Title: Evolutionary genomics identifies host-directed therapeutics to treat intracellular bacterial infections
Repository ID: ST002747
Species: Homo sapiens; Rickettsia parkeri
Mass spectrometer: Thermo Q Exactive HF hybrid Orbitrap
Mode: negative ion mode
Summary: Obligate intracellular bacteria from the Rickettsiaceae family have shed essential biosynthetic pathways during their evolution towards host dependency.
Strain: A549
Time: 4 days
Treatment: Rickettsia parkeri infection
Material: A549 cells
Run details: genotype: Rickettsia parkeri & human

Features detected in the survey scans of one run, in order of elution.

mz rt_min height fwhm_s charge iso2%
135.0106 4.66 2.2e5 42 - -
140.9860 4.67 1.7e5 2 - -
187.8609 4.69 7.9e5 13 1 58
164.8360 4.69 4.6e5 14 - -
88.0404 4.71 5.5e5 11 - -
220.1012 4.71 2.1e5 4 - -
170.8708 4.71 1.0e5 17 - -
134.8650 4.73 3.6e5 14 - -
347.0733 4.77 1.1e5 8 - -
374.1205 4.78 7.4e5 8 - -
415.1359 4.78 1.7e5 5 1 -
418.0927 4.78 1.1e5 14 - -
242.9943 4.78 1.0e5 2 - -
397.1478 4.78 1.4e5 8 - -
405.9012 4.78 1.4e5 3 - -
331.1333 4.78 1.3e5 29 - -
403.9040 4.78 1.2e5 4 - -
135.0610 4.79 2.5e5 4 - -
135.0248 4.79 1.2e5 5 - -
375.1240 4.80 1.2e5 8 - -
333.0940 4.82 6.8e5 17 - -
356.1212 4.82 2.1e5 15 - -
242.9915 4.82 1.3e5 7 - -
288.9775 4.82 1.2e5 6 - -
90.9875 4.85 2.9e5 5 - -
311.9927 4.85 1.2e5 4 - -
332.9583 4.86 1.1e5 17 - -
135.0612 4.86 2.8e5 10 - -
167.0462 4.87 2.0e5 10 - -
173.9261 4.87 1.4e5 40 - -
167.0560 4.88 8.5e5 13 - -
201.0338 4.90 3.7e5 10 - -
157.0272 4.90 1.9e5 12 - -
102.9568 4.90 1.0e5 44 - -
111.0197 4.91 3.9e5 11 - -
203.0186 4.91 2.1e5 16 - -
445.1036 4.91 2.0e5 9 - -
130.9924 4.91 1.4e5 20 - -
327.0236 4.91 1.2e5 15 - -
280.9614 4.91 1.2e5 9 - -
